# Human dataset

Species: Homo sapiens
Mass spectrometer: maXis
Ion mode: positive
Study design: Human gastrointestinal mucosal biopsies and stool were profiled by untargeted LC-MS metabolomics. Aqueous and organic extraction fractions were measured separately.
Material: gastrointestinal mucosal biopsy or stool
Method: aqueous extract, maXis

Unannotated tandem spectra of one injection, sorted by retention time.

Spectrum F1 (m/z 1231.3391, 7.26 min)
110.0695 17
127.0399 20
129.1006 20
136.0741 27
156.0997 16
168.0681 24
213.1287 15
227.0661 22
240.0928 20
270.1741 15
284.1259 17
301.1563 16
370.1720 18
474.2444 18
492.2555 15
498.1435 15
499.1057 15
571.1802 17
572.1716 25
593.8226 26
597.1528 17
598.5264 18
605.8179 16
615.1635 100
616.1699 66
617.1699 32
654.5554 18
659.0847 17
678.1147 16
678.3839 18
791.7951 15
792.1776 17
903.0718 15
903.8315 17
1229.3354 29
1231.3510 36

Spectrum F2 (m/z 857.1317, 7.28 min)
102.0542 23
110.0726 22
120.0792 69
129.1015 77
132.0795 25
136.0746 68
159.0901 100
167.0858 24
168.0768 25
170.0612 22
171.1125 27
183.1506 27
185.1629 28
197.1234 22
201.0836 22
213.0845 26
251.1520 26
254.1551 23
268.1316 25
275.1659 27
288.1293 23
329.1728 21
357.2133 22
391.2326 24
417.2480 22
462.2636 25
565.2507 25
596.3310 22
622.0403 27
638.3616 23
646.3308 23
651.7985 23
658.3194 27
662.5226 22
702.3378 24
813.4399 25

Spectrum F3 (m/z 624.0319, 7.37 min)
393.9703 3
413.9753 2
415.9729 3
455.9884 3
475.9926 2
477.9888 5
540.0059 13
541.0063 2
558.0163 4
622.0286 100
624.0334 3

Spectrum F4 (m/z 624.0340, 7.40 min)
393.9706 3
415.9720 2
455.9847 2
475.9936 2
477.9887 5
540.0060 11
558.0148 3
622.0283 100
624.0321 3

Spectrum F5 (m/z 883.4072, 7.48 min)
86.0957 26
110.0673 43
120.0799 96
129.1017 100
136.0732 38
152.1023 25
157.0942 36
159.0856 33
187.1442 36
200.1404 26
203.1148 26
216.0987 42
228.1340 46
240.1308 61
242.1862 25
256.0935 30
259.1025 30
296.1897 26
325.1499 26
341.1573 29
356.1448 25
370.2436 27
371.2173 29
373.2297 26
374.1655 26
500.2288 28
655.3855 29
698.7479 28
718.3192 26
725.3719 26
733.1326 30
773.4731 34
823.4898 43
824.0209 47
832.9547 31
840.3908 30

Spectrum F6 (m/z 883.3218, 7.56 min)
102.0529 21
120.0810 57
128.0813 17
129.1016 100
136.0739 29
159.0942 27
173.1290 17
183.0793 18
186.0806 18
186.1183 26
187.0701 26
201.1213 18
205.1071 23
209.1015 18
215.1382 24
216.0946 18
223.1596 21
226.1206 18
228.1384 17
243.1343 19
262.1148 26
272.1554 19
286.1105 22
286.1917 17
287.1469 17
292.1268 17
300.1450 18
301.1577 18
343.1582 17
516.2434 20
693.3943 21
698.3716 20
716.4416 35
716.9372 28
717.4501 17
824.0219 19

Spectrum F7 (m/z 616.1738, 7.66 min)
104.0513 2
128.0716 2
133.0769 2
136.0551 2
166.0863 3
177.1131 2
188.1006 2
281.9152 2
317.1821 2
328.9144 2
330.0885 2
339.9418 2
389.1724 2
405.9250 2
412.4873 2
415.9017 2
425.2810 2
431.4017 2
444.9281 2
447.2105 2
471.2411 2
495.4751 2
498.1517 6
499.1448 4
532.7701 2
539.9942 2
555.1652 6
557.0849 3
557.1616 65
558.1642 16
559.1630 6
559.2159 3
585.2645 2
597.5042 2
614.1830 10
616.1729 100

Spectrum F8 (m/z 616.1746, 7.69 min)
116.0713 1
123.0540 1
143.0632 2
152.0605 1
175.1188 2
198.8431 2
227.1710 1
254.9223 2
287.9485 1
292.1481 2
364.9980 2
375.8762 2
412.5074 2
430.0716 2
441.8897 1
471.1028 1
471.4398 2
498.1525 5
499.4567 1
500.1389 2
500.7429 2
508.1137 1
519.2368 2
524.1598 2
524.7705 1
525.0167 1
540.1820 2
547.8088 1
555.1634 4
556.9486 1
557.1627 38
558.1647 23
559.1694 5
572.1531 3
614.1825 7
616.1745 100

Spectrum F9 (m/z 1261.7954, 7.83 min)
110.0711 28
120.0811 46
136.0742 44
183.1501 61
226.0755 31
242.1435 35
249.1236 37
258.1047 28
278.1100 37
285.1941 36
286.1205 28
287.1138 29
314.1165 58
315.1284 57
326.1700 100
344.1911 30
407.1530 29
427.2166 33
429.1764 55
439.2900 31
454.2385 63
508.2516 34
510.8002 36
517.2924 35
525.2693 35
631.3367 62
644.0022 31
741.3265 54
794.4070 73
907.4706 65
908.4893 44
1020.5886 38
1021.5743 33
1091.6012 35
1092.6056 29
1192.6487 35

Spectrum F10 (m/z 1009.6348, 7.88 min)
103.0513 24
120.0800 100
129.1024 63
133.0622 39
136.0750 82
157.1336 25
171.1115 28
183.0815 24
183.1492 42
201.0697 32
201.1221 30
202.1299 25
204.1327 50
217.0610 46
242.1503 44
244.0902 26
249.1203 27
249.1591 24
261.1601 24
263.1389 32
284.1985 44
313.1846 36
314.1151 24
315.1266 29
326.1716 55
428.2103 32
429.1769 26
454.2288 37
461.1713 24
475.2191 26
525.2677 31
622.0380 25
631.3376 32
688.3356 27
794.4007 46
907.4966 41

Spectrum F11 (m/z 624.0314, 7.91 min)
393.9718 3
413.9775 3
415.9720 2
455.9879 2
475.9924 3
477.9881 5
540.0049 14
558.0145 4
622.0283 100
624.0293 3

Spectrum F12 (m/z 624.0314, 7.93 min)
331.9524 2
393.9703 3
415.9707 2
455.9871 4
475.9904 3
477.9887 6
540.0049 13
541.0090 2
558.0165 5
622.0289 100
624.0311 2
